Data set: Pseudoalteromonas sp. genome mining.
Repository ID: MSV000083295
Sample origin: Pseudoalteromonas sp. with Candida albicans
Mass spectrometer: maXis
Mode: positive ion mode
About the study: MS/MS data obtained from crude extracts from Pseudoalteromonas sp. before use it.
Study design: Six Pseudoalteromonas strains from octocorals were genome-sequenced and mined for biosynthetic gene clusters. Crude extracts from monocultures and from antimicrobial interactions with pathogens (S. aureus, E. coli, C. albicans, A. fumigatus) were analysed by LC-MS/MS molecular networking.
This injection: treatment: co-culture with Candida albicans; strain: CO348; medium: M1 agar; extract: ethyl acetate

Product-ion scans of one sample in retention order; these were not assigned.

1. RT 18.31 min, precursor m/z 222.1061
110.937	129
135.074	108
135.089	177
143.070	108
155.972	128
176.143	157
190.997	379
191.992	184
207.032	999
208.031	183
208.058	187
209.015	272
218.079	102
222.107	116

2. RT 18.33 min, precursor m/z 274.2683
102.090	230
106.086	317
107.083	60
121.059	66
123.078	97
149.078	63
150.084	77
151.110	76
152.872	67
156.884	66
159.086	58
166.946	87
168.984	58
185.139	55
193.113	59
194.117	74
200.894	74
201.123	64
205.044	55
212.242	106
213.183	64
217.864	76
227.182	74
228.974	60
230.131	57
230.222	70
231.119	56
256.262	999
257.262	90

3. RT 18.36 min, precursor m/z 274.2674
99.088	222
102.094	571
106.083	935
121.061	299
143.074	355
147.103	322
159.082	355
161.894	239
163.044	295
169.919	289
171.101	345
172.100	299
175.114	329
176.918	282
178.160	342
212.238	302
230.242	630
254.250	511
255.253	421
256.258	999
257.143	372
257.255	322
257.280	259

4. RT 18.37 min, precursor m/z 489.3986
109.065	42
115.965	37
147.077	55
149.096	31
150.972	38
157.125	31
161.018	40
177.131	40
186.012	35
187.073	33
189.092	40
195.072	52
195.870	44
211.843	33
222.948	39
223.096	39
229.035	38
232.962	33
237.975	39
244.912	34
276.074	36
281.124	41
325.935	37
328.087	36
339.062	39
371.280	47
397.154	33
412.739	32
426.346	67
444.350	999
444.533	38
445.352	424
446.343	122
447.359	41

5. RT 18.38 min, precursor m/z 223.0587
107.081	90
118.938	98
129.962	135
131.083	142
134.981	106
141.944	113
153.082	97
164.956	111
164.994	100
165.031	94
170.035	96
171.114	94
176.076	136
180.937	135
184.154	113
185.947	90
190.994	320
192.997	212
197.014	127
207.030	612
209.014	999
211.007	109

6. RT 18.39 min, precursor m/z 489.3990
96.992	38
109.076	35
115.077	43
115.957	52
179.054	45
183.097	48
196.916	32
214.945	41
217.066	40
217.090	42
223.090	55
224.028	39
225.070	40
231.937	32
252.268	33
268.094	36
275.162	42
290.914	44
294.994	42
299.033	40
304.173	37
311.139	38
347.261	39
364.276	47
369.282	33
383.750	69
389.250	39
426.339	60
431.249	34
444.348	999
445.352	244
446.361	66
467.984	33
469.375	45
471.863	32
489.405	455

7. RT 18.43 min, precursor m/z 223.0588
95.084	125
96.933	73
102.944	94
137.957	75
139.969	65
147.005	85
163.108	71
169.941	122
175.149	74
177.952	73
179.999	68
187.966	137
190.994	136
192.991	73
200.972	107
206.958	90
207.031	999
208.030	125
209.012	99
209.038	74
210.001	71
212.894	100
221.203	85

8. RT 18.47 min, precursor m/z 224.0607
96.934	155
112.077	204
117.065	153
128.965	171
130.945	171
141.934	140
149.095	206
154.973	208
155.971	145
158.925	151
176.985	132
179.039	171
191.002	819
192.993	161
196.971	202
197.118	194
207.034	999
208.035	464
209.009	865
210.016	171

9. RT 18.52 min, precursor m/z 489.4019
103.120	130
135.080	43
149.131	38
151.977	44
159.116	37
163.078	39
184.121	44
209.882	38
219.935	46
232.163	35
233.106	51
235.142	40
237.993	38
242.026	42
246.959	51
251.122	57
287.209	44
292.187	56
299.981	49
318.178	53
318.706	44
321.144	40
341.283	43
348.366	41
353.827	39
369.278	79
400.331	35
426.331	34
444.269	34
444.347	999
445.352	288
446.349	196
447.356	79
463.187	69
471.395	47
489.403	317

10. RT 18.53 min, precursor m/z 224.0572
96.934	123
113.965	179
116.983	108
120.083	92
120.092	134
125.068	126
135.085	217
137.962	99
143.953	92
147.010	203
149.088	118
151.018	92
151.069	96
153.093	103
155.973	110
156.981	149
165.090	125
168.174	118
175.951	93
179.149	118
181.087	129
187.960	108
191.001	992
192.001	208
192.995	141
207.031	999
208.034	185
208.095	93
209.009	762
210.006	173
211.000	145

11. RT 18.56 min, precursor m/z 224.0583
96.939	89
96.998	91
114.932	91
117.008	59
137.969	121
139.009	58
151.026	71
153.081	70
162.122	77
162.902	54
164.120	59
165.055	97
168.883	56
170.959	66
177.955	57
178.903	61
180.082	80
180.924	63
188.151	67
189.020	73
190.129	66
191.000	657
191.999	167
192.992	75
193.987	63
195.106	55
196.976	85
206.978	65
207.031	999
208.034	255
209.006	545
210.010	147
211.005	125
212.865	58
214.978	76
216.988	53

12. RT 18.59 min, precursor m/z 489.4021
108.073	48
116.067	65
148.060	68
155.052	49
175.054	67
178.076	70
181.064	60
189.056	56
195.080	49
233.108	54
250.132	55
260.038	49
272.107	59
273.012	63
283.909	57
306.696	82
369.265	80
370.281	52
371.276	64
372.190	51
374.227	48
399.197	51
418.262	48
426.330	112
427.334	72
427.770	50
434.236	58
443.680	54
444.349	999
445.206	49
445.353	449
446.343	237
448.281	69
471.513	70
487.836	71
489.408	361

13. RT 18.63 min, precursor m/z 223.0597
98.893	120
100.950	78
112.069	67
114.942	128
118.997	201
128.968	67
141.930	62
147.028	73
149.895	89
155.974	144
162.973	61
165.024	74
174.952	84
178.955	71
189.017	62
190.999	983
192.006	246
193.003	66
196.976	75
198.957	66
202.977	76
207.030	999
208.030	301
209.008	796
210.017	251
210.206	62
211.011	135

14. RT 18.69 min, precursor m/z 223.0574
112.930	81
118.995	63
121.011	54
122.071	50
133.009	63
137.957	78
146.929	67
151.019	77
153.973	60
162.967	87
164.987	44
169.954	66
177.956	49
178.965	81
181.142	49
189.015	68
189.031	86
191.001	999
191.999	162
193.002	50
196.970	48
206.104	52
207.032	986
208.026	148
209.009	914
210.008	50
210.029	62
211.002	77
220.127	65

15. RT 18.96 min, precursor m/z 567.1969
127.034	57
147.038	71
151.026	68
153.066	63
165.097	145
176.825	56
183.100	58
203.056	64
221.143	99
231.167	77
241.219	65
270.996	60
274.098	66
282.278	175
283.280	122
287.177	67
295.220	67
301.158	56
310.315	150
312.982	66
366.184	57
471.899	59
475.179	96
477.208	465
478.218	218
484.111	56
495.275	56
510.072	63
520.391	64
522.189	63
525.221	60
529.313	77
547.238	74
558.430	60
564.333	74
567.200	999

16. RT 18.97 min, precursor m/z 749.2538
112.076	43
125.058	52
174.115	49
289.089	38
314.184	35
335.140	43
357.220	43
399.079	38
415.108	34
415.158	41
424.940	35
426.074	34
445.494	34
469.352	36
473.315	36
476.265	36
477.263	41
497.381	37
499.268	45
501.828	37
502.274	43
533.260	66
552.206	35
567.202	38
574.153	41
614.302	35
633.383	38
657.235	44
659.273	125
660.269	87
703.253	61
703.305	50
713.372	34
732.382	41
747.345	35
749.263	999

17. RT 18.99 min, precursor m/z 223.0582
96.933	136
100.046	130
110.084	142
117.014	135
124.100	136
131.069	153
131.939	145
137.042	107
137.962	251
144.900	103
161.086	135
165.023	182
169.028	104
189.020	104
191.002	999
191.996	239
196.977	126
207.031	990
208.033	145
209.009	649
210.018	194
221.124	103

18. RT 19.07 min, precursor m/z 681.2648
123.122	22
124.081	37
173.080	37
217.144	29
219.100	23
227.217	24
229.088	28
242.143	24
274.172	25
278.936	22
321.234	23
336.155	21
336.228	28
337.225	43
353.223	23
362.283	27
366.169	26
369.220	50
373.190	21
387.016	22
407.307	26
412.171	22
440.225	24
441.929	22
545.278	28
551.332	25
589.246	44
591.274	210
592.279	106
594.849	22
621.455	28
631.106	21
635.270	55
636.275	23
679.459	52
681.274	999

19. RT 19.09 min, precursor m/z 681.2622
98.982	25
103.125	24
131.031	45
131.081	25
139.071	25
141.087	28
150.097	23
168.984	24
202.989	24
206.046	26
208.100	25
211.146	26
213.138	26
221.145	24
230.137	26
241.144	29
249.144	28
288.141	24
289.143	27
311.215	25
327.000	23
336.152	31
358.182	26
365.227	25
367.211	26
406.199	25
439.215	26
546.288	31
591.279	200
592.277	48
635.262	87
636.279	40
645.376	24
667.448	23
679.463	33
681.272	999

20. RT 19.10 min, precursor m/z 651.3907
125.019	120
140.964	135
146.095	72
147.113	96
160.972	88
175.968	65
176.965	58
190.124	62
190.168	75
191.049	69
206.187	71
211.148	58
233.112	77
265.121	62
289.109	57
291.189	67
322.246	96
334.987	63
335.223	131
355.193	73
370.229	57
395.367	136
396.369	89
414.381	57
420.290	61
451.181	64
518.171	57
567.202	98
582.097	58
593.447	71
615.423	999
616.421	404
617.420	160
648.496	91
649.379	73
651.400	836

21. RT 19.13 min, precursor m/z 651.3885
123.112	47
124.955	50
125.019	95
131.032	64
172.986	54
197.072	54
204.056	49
205.117	48
235.087	58
242.189	55
248.125	48
249.149	51
267.068	48
271.253	51
291.138	47
293.217	61
299.284	52
332.206	98
333.217	54
335.213	53
335.244	46
337.066	58
337.234	196
339.245	55
384.111	55
409.151	61
413.377	54
434.368	58
510.370	46
615.415	999
616.424	312
617.414	45
617.445	71
634.329	49
648.553	71
649.390	110

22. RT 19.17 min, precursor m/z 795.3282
139.104	189
143.062	208
143.080	198
163.110	290
173.084	486
204.134	193
213.091	187
238.969	206
254.962	278
270.993	317
287.149	187
320.226	202
343.889	189
345.713	204
370.206	187
377.189	198
387.743	223
401.223	193
493.230	290
499.250	429
502.283	290
529.480	193
660.474	191
705.344	999
706.352	191
749.329	458
749.429	193
750.328	244
757.524	191
759.549	490
760.568	233
761.552	238
781.579	187
782.120	185
786.072	210
793.526	240

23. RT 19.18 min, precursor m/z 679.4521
95.081	34
133.071	36
142.087	35
157.118	33
168.108	72
173.051	36
173.138	47
210.117	39
219.055	34
221.081	40
233.168	34
261.149	33
313.186	50
319.223	33
331.184	43
332.185	33
333.200	37
340.361	33
355.196	38
357.187	39
374.039	36
388.163	36
394.989	43
414.265	36
425.288	37
455.205	36
489.448	39
495.263	70
496.260	50
536.270	45
543.316	62
621.417	38
621.721	33
645.443	36
677.443	167
679.462	999

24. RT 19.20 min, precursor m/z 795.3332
103.125	75
121.107	28
123.118	30
163.159	31
173.083	61
175.078	30
182.048	31
205.089	27
210.181	31
225.043	30
235.141	30
247.109	50
256.975	46
283.040	45
287.147	42
300.203	27
312.136	28
379.207	29
401.220	57
422.174	28
435.145	30
501.278	43
507.251	28
517.297	32
705.330	61
706.344	46
746.267	28
749.325	46
757.510	38
759.568	35
760.554	41
760.592	28
773.449	35
774.055	29
793.525	37
795.341	999

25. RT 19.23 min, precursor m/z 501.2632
102.129	761
119.021	686
121.104	775
137.062	634
154.115	589
158.056	529
161.020	723
163.105	626
169.088	574
175.137	865
178.126	522
186.100	500
197.976	552
206.046	671
214.996	761
219.052	522
249.159	634
255.121	596
255.867	701
257.973	529
260.159	678
277.195	686
288.027	753
305.147	544
308.335	604
313.060	507
353.272	567
431.223	522
455.227	716
456.311	559
459.345	522
461.273	872
482.233	537
485.311	999
499.255	939
499.464	663

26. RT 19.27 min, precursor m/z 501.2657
109.089	71
115.071	64
139.003	60
162.047	70
179.100	72
193.013	67
194.024	60
202.127	75
203.024	78
203.174	88
206.042	101
212.021	66
228.025	96
246.127	61
254.274	68
291.206	80
328.144	65
337.212	63
352.214	62
357.136	61
431.249	95
440.355	63
441.198	69
455.229	84
457.258	70
459.245	109
461.278	79
462.279	108
464.361	71
472.239	68
481.248	65
485.319	84
498.412	62
499.251	216
499.423	83
501.272	999

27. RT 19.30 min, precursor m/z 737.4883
112.073	277
122.148	328
133.081	318
137.089	294
143.081	363
166.085	342
181.157	318
183.132	363
185.131	291
197.074	633
199.143	363
201.178	404
215.017	332
220.074	349
277.211	636
284.035	308
295.265	356
316.179	284
351.095	284
377.339	311
389.179	301
391.186	298
411.172	277
415.357	287
427.302	284
433.258	284
434.942	291
457.229	397
467.300	277
509.324	311
535.477	287
545.317	301
612.416	322
681.276	469
735.428	458
735.482	999

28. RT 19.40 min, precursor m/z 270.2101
98.059	37
122.102	48
124.074	55
126.087	44
140.105	91
155.142	44
161.101	41
163.156	43
166.087	45
167.113	152
168.098	282
169.099	55
170.086	36
179.114	97
181.083	37
183.073	48
190.097	44
194.119	63
207.147	181
212.121	36
214.118	44
214.144	59
222.162	38
224.124	50
225.157	999
226.151	155
230.135	45
230.991	43
238.156	44
254.242	40
270.211	186

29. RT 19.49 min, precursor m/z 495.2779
107.047	130
121.102	149
122.056	135
145.100	94
159.076	103
165.063	124
166.058	138
171.119	105
173.128	97
181.098	117
183.072	122
185.129	117
187.107	148
187.151	178
192.094	106
213.089	103
215.145	102
229.156	146
241.149	127
252.177	92
253.156	110
253.195	132
275.100	236
279.177	158
293.108	123
294.195	92
295.206	135
305.086	88
321.177	176
385.233	93
404.236	90
434.199	123
441.250	122
460.255	104
477.268	122
493.313	999

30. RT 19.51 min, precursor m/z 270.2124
98.056	71
109.053	30
109.101	32
112.073	64
121.069	30
126.059	47
126.090	94
127.091	30
131.079	33
134.057	27
138.092	56
140.102	67
140.123	27
151.083	27
155.084	40
156.101	37
161.016	26
167.118	107
168.099	337
169.083	31
169.100	29
182.080	32
194.118	40
196.111	43
207.146	375
208.160	52
213.159	32
214.103	27
224.927	34
225.158	999
226.154	224
227.151	40
229.002	68
251.122	27
255.181	64
270.214	134
